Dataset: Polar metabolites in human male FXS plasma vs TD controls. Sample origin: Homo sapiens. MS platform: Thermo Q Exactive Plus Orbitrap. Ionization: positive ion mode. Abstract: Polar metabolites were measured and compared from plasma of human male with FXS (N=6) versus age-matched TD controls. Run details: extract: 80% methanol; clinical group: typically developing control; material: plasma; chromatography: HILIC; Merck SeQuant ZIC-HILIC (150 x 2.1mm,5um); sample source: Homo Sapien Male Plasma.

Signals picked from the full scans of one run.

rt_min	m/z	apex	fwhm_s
0.10	245.149	4.8e4	23
0.12	100.051	3.9e4	26
0.15	226.107	3.7e4	12
0.19	91.055	2.2e5	7
0.19	196.133	4.1e4	51
0.24	142.106	4.1e4	17
0.24	200.139	3.8e4	10
0.24	424.362	3.4e4	13
0.24	176.082	3.0e4	7
0.27	175.098	3.7e4	13
0.27	168.102	3.3e4	12
0.29	85.040	5.5e4	17
0.29	182.165	4.2e4	16
0.29	189.066	4.0e4	9
0.29	83.086	3.9e4	19
0.29	172.133	3.8e4	30
0.29	128.107	3.3e4	19
0.32	353.207	4.2e4	9
0.32	153.077	3.2e4	12
0.34	522.597	3.8e4	55
0.34	118.092	3.5e4	13
0.36	178.131	8.1e4	56
0.36	104.037	4.2e4	26
0.36	223.074	3.5e4	16
0.39	163.133	4.7e4	51
0.39	222.149	4.6e4	20
0.39	225.087	4.1e4	29
0.39	270.109	4.0e4	9
0.39	201.160	3.7e4	10
0.41	136.067	5.5e4	52
0.41	123.067	4.2e4	9
0.41	158.040	3.9e4	20
0.41	82.066	3.6e4	26
0.41	321.264	3.6e4	16
0.44	91.055	2.2e5	16
0.44	174.077	3.8e4	13
0.44	101.060	3.2e4	12
0.46	252.144	3.9e4	43
0.46	89.060	3.4e4	14
0.48	168.138	4.5e4	13
0.48	236.164	4.4e4	41
0.48	228.123	3.8e4	12
0.48	122.085	3.7e4	16
0.51	208.022	1.1e5	13
0.51	239.211	4.8e4	26
0.51	357.112	3.9e4	16
0.53	178.114	5.7e4	12
0.53	135.092	5.2e4	53
0.53	165.077	3.8e4	14
0.53	223.165	3.7e4	17
0.56	207.113	5.2e4	39
0.56	178.108	3.7e4	9
0.56	279.059	3.6e4	12
0.58	178.133	7.1e4	19
0.63	118.082	9.2e4	42
0.63	270.109	5.5e4	20
0.63	164.070	5.2e4	27
0.63	226.107	4.7e4	10
0.63	161.128	4.7e4	35
0.63	147.092	4.5e4	39
0.63	200.139	4.2e4	26
0.63	233.092	3.7e4	51
0.65	143.034	4.3e4	32
0.65	146.117	3.7e4	9
0.68	168.066	8.0e4	14
0.68	388.341	4.9e4	23
0.70	206.092	5.9e4	32
0.70	284.196	4.9e4	52
0.70	174.102	4.7e4	51
0.70	195.076	4.6e4	23
0.70	240.170	4.0e4	10
0.70	145.985	3.8e4	9
0.73	136.067	6.1e4	32
0.73	248.077	5.5e4	100
0.73	223.074	4.3e4	10
0.73	205.108	3.6e4	16
0.75	196.097	4.5e4	20
0.75	224.139	4.2e4	45
0.75	206.129	4.1e4	12
0.77	332.330	6.3e4	12
0.77	100.040	4.5e4	72
0.77	208.133	3.9e4	17
0.77	165.077	3.4e4	12
0.80	178.133	8.7e4	13
0.80	178.108	4.0e4	14
0.82	130.163	5.8e4	40
0.82	182.165	4.9e4	20
0.82	551.631	4.3e4	17
0.82	131.156	4.2e4	20
0.82	124.052	4.2e4	22
0.82	188.129	3.7e4	12
0.82	116.090	3.6e4	9
0.82	104.037	3.5e4	10
0.85	118.082	8.6e4	14
0.85	278.903	4.4e4	9
0.87	227.139	5.4e4	17
0.87	177.113	5.2e4	38
0.87	215.139	5.1e4	67
0.87	393.297	4.9e4	10
0.87	279.059	4.1e4	19
0.87	233.043	4.0e4	20
0.87	186.112	3.5e4	12
0.89	207.113	4.5e4	6
0.89	416.373	4.1e4	12
0.89	83.086	3.9e4	22
0.89	170.117	3.2e4	14
0.92	130.154	6.7e4	14
0.92	193.154	5.2e4	52
0.92	172.112	3.8e4	20
0.92	168.138	3.8e4	14
0.94	212.103	6.3e4	12
0.94	209.148	4.9e4	26
0.94	150.055	4.5e4	35
0.94	251.248	4.3e4	16
0.94	132.077	4.0e4	9
0.94	344.227	3.8e4	22
0.97	223.165	5.1e4	23
0.97	189.066	4.6e4	30
0.97	240.170	4.4e4	14
0.97	177.139	4.0e4	6
0.99	208.023	1.1e5	39
0.99	178.132	9.7e4	32
0.99	663.453	4.9e4	30
0.99	369.428	4.6e4	14
0.99	143.034	4.2e4	14
0.99	182.190	4.1e4	22
1.01	186.076	5.5e4	49
1.01	155.093	4.4e4	48
1.01	172.169	4.2e4	39
1.04	178.098	5.8e4	25
1.04	164.070	3.9e4	19
1.06	147.080	4.4e4	14
1.09	117.066	6.0e4	74
1.09	170.092	5.6e4	74
1.09	128.090	4.3e4	25
1.11	230.102	4.5e4	23
1.11	154.050	3.8e4	19
1.11	142.123	3.2e4	7
1.13	192.175	1.5e5	36
1.13	337.296	9.2e4	39
1.13	213.232	7.9e4	35
1.13	158.040	5.7e4	56
1.13	159.149	5.6e4	45
1.13	235.080	5.5e4	80
1.13	241.118	4.5e4	59
1.13	150.066	4.1e4	12
1.13	146.117	4.0e4	32
1.13	181.133	3.4e4	17
1.16	91.055	3.1e5	64
1.16	118.082	1.0e5	29
1.16	209.013	4.0e4	38
1.16	145.985	3.0e4	10
1.18	278.903	3.7e4	12
1.18	163.075	3.2e4	10
1.21	127.050	3.8e5	6
1.21	94.930	1.9e5	6
1.21	208.022	1.4e5	14
1.21	178.131	9.3e4	46
1.21	163.050	6.2e4	35
1.21	139.098	5.8e4	80
1.21	121.076	5.5e4	74
1.21	82.066	4.9e4	39
1.21	257.113	4.3e4	14
1.21	319.072	4.0e4	29
1.21	189.066	3.9e4	26
1.21	223.074	3.9e4	25
1.21	169.068	3.8e4	16
1.23	310.114	6.6e4	36
1.23	119.060	5.1e4	35
1.23	173.103	4.8e4	100
1.23	161.128	4.6e4	30
1.23	146.092	4.6e4	25
1.23	157.061	4.5e4	14
1.26	118.091	1.1e5	30
1.26	212.104	4.9e4	10
1.26	160.076	4.6e4	68
1.26	177.113	4.4e4	9
1.26	353.207	4.1e4	10
1.28	122.077	5.9e4	65
1.28	207.157	5.3e4	45
1.28	220.061	3.9e4	22
1.30	369.428	4.6e4	26
1.30	282.119	4.5e4	39
1.33	98.072	5.0e5	107
1.33	118.091	1.2e5	32
1.33	178.116	8.5e4	19
1.33	158.117	5.9e4	43
1.33	179.118	5.4e4	19
1.33	116.090	5.2e4	45
1.33	181.108	4.2e4	35
1.33	156.065	3.8e4	13
1.33	233.092	3.6e4	12
1.33	239.211	3.3e4	12
1.35	128.082	4.7e5	101
1.35	73.077	4.4e5	82
1.35	206.154	3.7e5	51
1.35	130.123	3.0e5	77
1.35	195.076	5.9e4	40
1.35	85.040	5.4e4	75
1.35	71.061	4.6e4	25
